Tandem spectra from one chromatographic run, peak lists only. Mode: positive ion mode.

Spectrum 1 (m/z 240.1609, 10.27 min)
strong (>30%): 149.0129 217.1483 226.1497
medium (5-30%): 85.0993 95.0839 97.1021 100.9902 112.0263 116.9730 131.0007 150.0154 158.0398 167.0232 168.0555 198.9140 201.0482 210.9125 220.0782 228.1412 233.9389
weak (<5%): 118.9624 187.0332 192.9045

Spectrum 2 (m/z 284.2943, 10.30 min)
strong (>30%): 284.2915
medium (5-30%): 93.0691 115.9686 143.0969 143.1080 153.1311 197.9706 211.8903 220.9027 223.2140 228.2124 239.9996 241.1651 265.2465
weak (<5%): 98.1042 99.0807 109.0972 121.0948 129.0898 183.2033 184.1710 197.1274 212.8819 213.8970 234.8949 235.8997 239.9170 243.1391 247.2138 248.2493 261.8966 261.9298 265.1775 278.9212

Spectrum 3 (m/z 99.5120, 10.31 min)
strong (>30%): 74.9365 97.0108 97.0279
medium (5-30%): 88.0382 89.9482

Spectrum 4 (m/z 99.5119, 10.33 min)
strong (>30%): 88.0205 97.0064 97.0280
medium (5-30%): 76.9333

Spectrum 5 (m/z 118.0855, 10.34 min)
strong (>30%): 118.0856
weak (<5%): 85.9443

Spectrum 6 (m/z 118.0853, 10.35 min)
strong (>30%): 118.0845
medium (5-30%): 85.9457 97.0109 104.0333 107.0215 111.9570 112.9527
weak (<5%): 116.0450

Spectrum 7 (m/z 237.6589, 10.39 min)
strong (>30%): 131.0009 149.0122 217.1458 226.1530
medium (5-30%): 83.0850 95.0876 100.9934 109.1058 150.9613 167.0201 168.0797 185.0341 190.9268 199.1352 208.1482 210.9190 213.8914 217.2706 222.9613 226.0185 226.1254 228.9269 231.9298 233.9452 236.1403
weak (<5%): 217.9773

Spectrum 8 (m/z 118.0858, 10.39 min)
strong (>30%): 118.0852
medium (5-30%): 117.9587
weak (<5%): 116.9720 117.0766

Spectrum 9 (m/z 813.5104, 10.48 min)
strong (>30%): 813.5109
medium (5-30%): 519.2921 520.2977 535.2845
weak (<5%): 125.9970 145.0519 146.1003 159.1169 172.1209 205.1646 243.0868 259.2054 269.0316 317.1731 334.2440 335.2311 335.2617 336.2547 351.1795 373.0998 383.1780 399.1870 442.3364 494.4050 517.2696 521.3062 536.2981 612.4650 613.4633 632.9663 651.4647 755.8795 757.5453 783.7200 810.5035 811.0082

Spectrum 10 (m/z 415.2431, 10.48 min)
strong (>30%): 406.2358 406.7399
medium (5-30%): 91.0546 99.0465 135.1156 147.0792 158.9957 177.0088 194.1071 259.2040 276.1265 277.2156 285.1231 299.9086 317.1839 318.1809 333.1724 334.1741 335.1907 336.1818 347.2009 349.1762 351.1833 407.1051 407.2399 415.2452
weak (<5%): 95.0863 121.0637 147.0225 159.1143 205.0267 227.0670 227.0900 261.2213 336.6865 373.2248

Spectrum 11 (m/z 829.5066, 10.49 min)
strong (>30%): 743.4376 744.4390 829.5049
medium (5-30%): 243.0875 335.2574 428.2204 465.2057 507.4072 519.2938 520.2968 651.3337 714.4460 715.4244 731.4440 743.3491 811.4870 812.5038
weak (<5%): 123.1150 127.0408 263.2422 269.1501 276.1926 337.2733 373.1530 435.0850 524.7677 559.5721 563.3232 605.3345 609.3644 633.3054 696.2314 713.4352 713.9180 745.4266 753.4960

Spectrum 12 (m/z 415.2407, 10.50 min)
strong (>30%): 406.2375 406.7364
medium (5-30%): 133.1015 152.0806 177.0077 259.2054 267.1251 276.1299 311.0733 317.1835 333.1758 335.1913 336.1952 351.1873 369.1794 373.2129 406.1161 407.2382 415.2366
weak (<5%): 135.1137 151.0690 157.0968 158.9897 195.0242 201.0042 222.0912 277.2147 307.1308 313.1109 325.2139 333.0940 334.1765 355.2584 383.8580 406.1603 413.3358

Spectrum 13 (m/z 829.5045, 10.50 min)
strong (>30%): 743.4348 744.4344 829.5046
medium (5-30%): 335.2653 336.2554 339.1844 350.2467 465.2061 507.4038 519.2966 613.4788 743.3553 745.4389 811.5131 812.5153 825.9680
weak (<5%): 222.1315 299.7274 301.1446 349.2405 487.0024 517.9871 597.1255 600.2070 628.4572 629.6257 660.8777 668.0942 673.2201 673.3424 742.4440 743.8644 746.4440 809.1954 809.4836 827.4904

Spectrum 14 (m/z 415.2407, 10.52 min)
strong (>30%): 335.1893 406.2374 406.7380
medium (5-30%): 91.0414 135.1152 154.9968 158.9943 162.1250 215.1172 248.1856 259.2056 273.1509 281.1049 285.1325 317.1777 318.1888 324.1915 333.1761 333.2457 335.2495 349.1719 351.1737 390.3645 406.1694 407.2343 412.7506 415.2390
weak (<5%): 132.9678 140.0708 143.0001 183.0664 325.2185 325.7035 347.9022 353.1928 380.7007

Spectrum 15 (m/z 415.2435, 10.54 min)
strong (>30%): 317.1787 406.2392 406.7399
medium (5-30%): 81.0694 91.0702 119.0832 127.0398 135.1172 136.1189 144.0922 147.1163 152.9911 175.1524 177.0102 195.0195 219.0167 221.1070 239.1136 255.1107 255.1376 259.1105 259.2059 276.1259 296.8735 303.3127 333.1783 335.1877 335.2624 336.1967 360.1974 373.3839 406.1817 407.2340 407.7430 411.9770 415.2404

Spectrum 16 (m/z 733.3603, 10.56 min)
strong (>30%): 636.2918 637.2953
medium (5-30%): 365.0543 445.1599 447.2242 449.7755 475.2099 535.2366 536.2338 576.2739 592.9115 622.2887 635.2787 638.2980 653.7292 655.8900 723.2332
weak (<5%): 219.0653 250.9100 251.0824 334.9641 448.1998 459.8002 477.2210 501.0128 542.4172 547.0037 548.7766 555.6728 577.2885 578.8723 663.7968 672.5872 695.3354 711.0857 733.3580

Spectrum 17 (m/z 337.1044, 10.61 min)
strong (>30%): 337.1001
medium (5-30%): 162.9076 203.8803 218.9085 239.2420 256.9152 270.8744 279.2993 293.9378 298.1321 305.1775 305.2520 308.9225 311.8419 334.7782

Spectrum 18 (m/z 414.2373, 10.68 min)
strong (>30%): 349.1723 368.1783 414.2353
medium (5-30%): 83.0252 90.9776 109.0267 127.0403 133.0992 153.0224 177.0074 195.0768 201.0788 203.0587 220.8834 224.0372 227.0583 231.0739 243.0888 273.0888 274.8075 278.0543 289.1549 318.8182 333.7083 335.1908 346.2158 349.0999 350.1807 352.8444 357.3040 367.1890 371.8355 376.1689 395.3688 410.0862 412.2383

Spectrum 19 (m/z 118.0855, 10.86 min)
strong (>30%): 118.0841
medium (5-30%): 85.0035
weak (<5%): 112.9475

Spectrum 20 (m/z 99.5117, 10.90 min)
strong (>30%): 88.0057 97.0102 98.0061
medium (5-30%): 88.9997

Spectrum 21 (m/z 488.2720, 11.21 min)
strong (>30%): 335.1907 488.2726
medium (5-30%): 317.1783 335.2617 349.1582
weak (<5%): 91.0398 95.0851 97.0261 97.1027 101.0210 103.0392 131.0013 136.1197 145.0502 161.1376 169.0526 170.9971 175.1476 191.0403 223.1175 234.9766 249.0387 261.0271 261.2139 279.0333 313.2804 316.9707 318.1886 321.0637 335.1481 336.1932 345.0087 349.6643 358.1644 358.2029 432.9167

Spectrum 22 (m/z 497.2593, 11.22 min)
strong (>30%): 127.0382 332.1567 335.1502 337.1391
medium (5-30%): 99.0459 129.0527 140.9834 145.0497 169.9647 175.0251 176.9962 186.9866 189.0075 190.9988 191.1421 192.9971 200.0092 203.0177 209.0125 226.0445 243.0496 245.0481 249.0437 252.0403 261.1927 279.0916 286.1200 335.2551 336.1561 336.2654 353.2920 365.6637 367.1491 429.2532 495.7573 497.2613

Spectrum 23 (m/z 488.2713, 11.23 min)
strong (>30%): 335.1870 488.2738
medium (5-30%): 317.1796 318.1844 335.2599 336.1933 349.1539
weak (<5%): 81.0311 81.0675 93.0700 97.0147 109.1063 147.0293 158.0282 159.1158 168.0418 170.9988 176.9881 177.0069 185.0151 191.0374 200.0411 201.0041 219.0168 245.1120 259.0947 259.1320 289.1667 293.1907 304.8307 335.0454 337.2054 338.1974 349.6568 353.2023 419.2840

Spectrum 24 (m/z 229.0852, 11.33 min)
strong (>30%): 229.0830
medium (5-30%): 119.9687 159.0426 175.0359 176.0328 183.0916 184.8898 186.9822 187.0417 188.1282 190.2082 201.0544 203.0725 213.0521 225.9270 227.0694

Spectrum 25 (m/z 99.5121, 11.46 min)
strong (>30%): 99.5111

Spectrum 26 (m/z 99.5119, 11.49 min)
strong (>30%): 97.0068
medium (5-30%): 87.0091 88.0271

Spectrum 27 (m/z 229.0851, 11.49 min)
strong (>30%): 119.9743 163.9703 175.0324 187.0828 209.1211 213.0559
medium (5-30%): 105.0674 118.9631 131.0472 146.0958 159.0383 159.0793 171.0533 213.1018

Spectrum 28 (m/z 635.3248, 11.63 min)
strong (>30%): 635.3229
medium (5-30%): 533.2535 561.2839
weak (<5%): 220.9394 416.1956 419.1856 431.1866 433.2078 435.2556 445.1964 445.2323 446.2168 447.2196 448.2134 459.2216 459.2511 460.2241 461.2370 462.2461 473.2429 474.2404 475.2457 487.2431 488.2393 489.2659 515.4301 517.2247 519.2422 534.2615 535.2698 536.2691 562.2880 563.2996 564.3102 589.2837 607.2972

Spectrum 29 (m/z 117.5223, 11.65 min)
strong (>30%): 94.9431 104.9363
medium (5-30%): 100.0729

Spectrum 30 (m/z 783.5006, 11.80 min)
strong (>30%): 783.5010
medium (5-30%): 321.2436 322.2518 505.2800 519.3024 643.5331
weak (<5%): 81.0669 145.0527 184.0736 190.9091 228.1903 247.1998 277.1769 310.8737 319.2273 321.2776 323.2347 324.2546 324.3638 337.2670 380.8452 388.3099 420.8847 465.8159 506.1079 510.2490 512.6920 567.0341 643.4406 648.7795 663.5070 681.5015 701.5657 736.5530 780.5678 781.5043

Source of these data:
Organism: Citrus sinensis
Mass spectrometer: maXis 4G
Preparation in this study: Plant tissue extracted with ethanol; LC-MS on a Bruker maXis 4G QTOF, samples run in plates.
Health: Sick
Genotype: rootstock: Swingle
Material: Leaf
Strain: Valencia
Hlb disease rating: 4
Project: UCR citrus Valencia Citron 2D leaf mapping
